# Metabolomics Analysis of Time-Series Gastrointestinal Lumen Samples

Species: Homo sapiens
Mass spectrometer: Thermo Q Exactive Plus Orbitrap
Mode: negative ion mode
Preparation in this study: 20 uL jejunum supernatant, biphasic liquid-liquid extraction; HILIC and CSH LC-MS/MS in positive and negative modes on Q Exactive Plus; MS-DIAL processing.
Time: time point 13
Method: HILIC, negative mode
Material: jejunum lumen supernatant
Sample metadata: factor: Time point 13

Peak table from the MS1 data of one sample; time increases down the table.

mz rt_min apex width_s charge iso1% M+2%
338.084 9.73 1.7e5 3 - - -
201.050 9.74 2.3e5 4 - - -
219.061 9.74 2.2e5 2 - - -
361.135 9.74 9.7e4 2 - - -
191.005 9.76 2.1e5 11 - - -
327.092 9.76 1.1e5 24 - - -
371.118 9.76 4.6e5 23 - - -
96.968 9.76 4.1e5 9 - - -
282.120 9.77 1.6e5 2 - - -
216.134 9.77 1.1e5 2 - - -
343.090 9.77 1.1e5 2 - - -
135.028 9.78 7.5e5 6 - - -
241.093 9.78 2.0e5 3 1 12 -
857.277 9.80 1.2e5 2 1 29 -
101.023 9.81 1.7e5 27 - - -
246.145 9.82 2.7e5 4 1 10 -
211.082 9.83 2.8e5 3 1 12 -
377.084 9.83 1.1e5 2 - - -
317.145 9.84 4.5e5 6 1 16 -
282.120 9.84 2.2e5 2 1 7 -
146.922 9.84 1.9e5 6 - - -
268.104 9.85 2.2e5 3 - - -
192.927 9.85 1.2e5 5 - - -
405.100 9.85 1.2e5 3 - - -
336.068 9.85 1.0e5 3 - - -
102.932 9.85 1.0e5 5 - - -
362.130 9.86 1.3e5 2 - - -
399.045 9.87 1.1e5 2 - - -
665.213 9.88 5.0e5 3 1 28 8
545.150 9.88 3.7e5 27 - - -
253.055 9.88 1.1e5 17 - - -
857.277 9.88 1.4e5 2 1 39 -
202.118 9.88 9.8e4 4 - - -
331.983 9.89 3.5e5 23 - - -
96.968 9.89 2.9e5 4 - - -
133.013 9.89 2.1e5 12 - - -
275.124 9.89 1.4e5 2 1 14 -
546.153 9.89 1.0e5 28 - - -
241.093 9.90 1.4e5 4 1 8 -
96.968 9.92 2.8e5 2 - - -
274.140 9.92 1.3e5 3 1 20 -
191.004 9.92 1.6e5 4 - - -
260.124 9.94 1.2e5 5 1 8 -
135.028 9.96 5.6e5 3 - - -
89.023 9.96 3.5e5 6 - - -
135.047 9.96 2.6e5 9 - - -
191.007 9.96 1.8e5 7 - - -
232.129 9.96 1.2e5 3 - - -
191.105 9.96 1.6e5 4 - - -
96.968 9.97 2.7e5 5 - - -
857.277 9.97 9.6e4 4 - - -
133.013 9.99 2.6e5 2 - - -
191.004 9.99 1.4e5 5 - - -
112.984 10.00 3.3e5 5 - - -
191.047 10.00 2.4e5 17 - - -
259.140 10.00 1.0e5 4 - - -
259.043 10.01 1.5e5 9 - - -
405.100 10.01 1.4e5 9 1 19 -
135.028 10.02 5.4e5 3 - - -
112.984 10.02 3.2e5 1 - - -
243.041 10.02 2.3e5 4 1 4 8
191.102 10.02 1.9e5 5 - - -
191.008 10.03 1.8e5 4 1 5 -
120.011 10.03 9.5e4 3 - - -
166.042 10.04 1.7e5 14 - - -
357.103 10.04 1.7e5 13 1 16 -
133.013 10.05 3.1e5 1 1 4 -
216.908 10.05 1.7e5 2 - - -
191.105 10.05 1.2e5 3 - - -
289.023 10.05 4.5e5 1 - - -
451.054 10.05 4.0e5 1 1 21 76
405.117 10.05 2.4e5 2 1 14 -
293.018 10.05 1.7e5 1 - - -
439.075 10.05 1.4e5 2 - - -
451.075 10.05 1.1e5 2 1 8 -
289.032 10.05 1.0e5 11 - - -
207.013 10.05 9.5e4 3 - - -
191.019 10.06 7.5e5 3 1 6 -
135.028 10.06 7.0e5 4 - - -
98.954 10.06 4.1e5 2 - - -
175.023 10.06 9.7e4 23 - - -
133.013 10.07 3.7e5 2 - - -
763.180 10.07 1.5e5 3 1 23 -
145.097 10.07 1.0e5 6 - - -
191.103 10.08 1.3e5 6 - - -
857.277 10.10 2.3e5 2 1 39 -
711.219 10.11 7.8e5 2 1 26 8
503.160 10.11 1.8e5 3 1 21 -
89.023 10.12 3.0e5 5 - - -
701.190 10.12 6.0e5 2 1 22 28
827.266 10.12 1.9e5 2 1 36 10
386.938 10.12 1.4e5 3 - - -
135.047 10.12 1.2e5 3 - - -
116.927 10.12 1.2e5 7 - - -
373.010 10.12 1.4e5 6 - - -
296.037 10.14 9.5e4 4 - - -
305.035 10.14 2.0e5 10 - - -
259.030 10.15 1.1e5 8 - - -
386.129 10.15 1.6e5 2 1 16 -
96.959 10.16 2.9e5 1 - - -
89.023 10.18 3.0e5 2 - - -
132.866 10.19 1.5e5 13 - - -
326.047 10.19 1.2e5 4 - - -
112.984 10.21 3.2e5 3 - - -
96.968 10.21 2.0e5 4 - - -
191.005 10.21 9.6e4 3 - - -
89.023 10.23 3.2e5 4 - - -
549.166 10.23 2.6e5 2 1 20 6
695.224 10.23 1.5e5 2 1 31 5
191.103 10.24 1.1e5 8 - - -
112.984 10.26 3.3e5 2 - - -
135.028 10.27 1.9e5 1 - - -
135.028 10.29 2.5e5 1 - - -
96.958 10.29 1.7e5 9 - - -
146.937 10.29 1.6e5 22 - - -
827.266 10.29 1.4e5 2 1 39 9
365.108 10.29 1.1e5 23 1 19 -
101.023 10.29 1.3e5 7 - - -
112.984 10.30 3.3e5 1 - - -
89.023 10.30 2.8e5 4 - - -
191.008 10.30 9.8e4 5 1 7 -
135.028 10.31 2.3e5 4 1 6 -
132.866 10.33 1.9e5 4 - - -
146.937 10.33 1.9e5 3 - - -
353.107 10.34 2.2e5 29 - - -
112.984 10.35 3.8e5 8 - - -
357.103 10.35 1.9e5 27 - - -
598.184 10.35 1.9e5 2 - - -
545.150 10.35 1.4e5 11 - - -
331.983 10.35 1.1e5 12 - - -
133.013 10.35 1.1e5 12 - - -
146.937 10.36 2.0e5 1 - - -
191.006 10.36 9.7e4 2 - - -
96.968 10.37 1.7e5 1 - - -
101.023 10.37 1.4e5 2 - - -
75.007 10.37 1.3e5 25 - - -
191.019 10.37 1.2e5 11 - - -
598.686 10.37 1.0e5 2 2 39 -
158.977 10.38 7.7e5 1 1 2 -
146.937 10.39 2.4e5 2 - - -
96.968 10.39 1.7e5 2 - - -
132.866 10.40 2.2e5 5 - - -
101.023 10.40 1.4e5 4 - - -
409.095 10.40 1.3e5 9 - - -
96.968 10.41 1.7e5 2 - - -
679.211 10.41 1.8e5 2 2 56 -
656.208 10.41 1.4e5 5 2 58 -
197.054 10.41 1.3e5 34 - - -
405.100 10.43 3.1e5 19 - - -
146.937 10.44 2.6e5 3 - - -
132.866 10.44 2.2e5 4 - - -
96.968 10.44 1.5e5 1 - - -
89.023 10.45 2.9e5 7 - - -
146.937 10.47 2.9e5 2 1 2 -
259.043 10.49 3.4e5 53 - - -
304.913 10.49 3.2e5 24 1 8 -
132.866 10.49 2.6e5 8 - - -
146.960 10.49 2.4e5 5 - - -
321.013 10.49 2.2e5 22 1 10 -
96.968 10.49 1.5e5 2 - - -
102.947 10.49 1.1e5 13 - - -
96.958 10.49 1.1e5 2 - - -
178.948 10.49 1.2e5 26 - - -
96.968 10.51 1.4e5 1 - - -
737.234 10.51 9.3e4 2 2 57 -
112.984 10.52 3.5e5 1 - - -
146.960 10.52 2.0e5 1 - - -
96.968 10.52 1.5e5 1 - - -
96.968 10.54 1.4e5 1 - - -
146.960 10.55 2.0e5 1 - - -
101.023 10.55 1.4e5 10 - - -
96.968 10.56 1.5e5 2 - - -
146.937 10.56 3.4e5 5 - - -
102.947 10.59 1.5e5 5 - - -
146.937 10.60 3.8e5 2 - - -
89.023 10.61 2.6e5 1 - - -
102.947 10.61 1.4e5 1 - - -
146.937 10.62 3.8e5 1 - - -
325.008 10.62 1.1e5 35 - - -
112.984 10.62 3.6e5 5 - - -
96.968 10.63 1.5e5 2 - - -
102.947 10.63 1.5e5 1 - - -
132.866 10.64 2.7e5 4 - - -
112.984 10.65 3.5e5 1 - - -
158.977 10.66 1.7e5 1 - - -
146.960 10.67 1.6e5 7 - - -
89.023 10.68 3.1e5 5 1 4 -
158.977 10.68 1.7e5 15 - - -
146.937 10.70 4.1e5 2 - - -
102.947 10.71 1.7e5 5 - - -
96.968 10.71 1.5e5 5 - - -
112.984 10.72 3.8e5 7 - - -
132.866 10.72 2.9e5 2 - - -
263.038 10.72 9.5e4 46 - - -
242.943 10.72 1.2e5 157 - - -
96.968 10.73 1.3e5 4 - - -
75.007 10.73 1.0e5 7 - - -
102.947 10.73 1.7e5 3 - - -
132.866 10.73 2.7e5 2 - - -
89.023 10.73 2.7e5 4 - - -
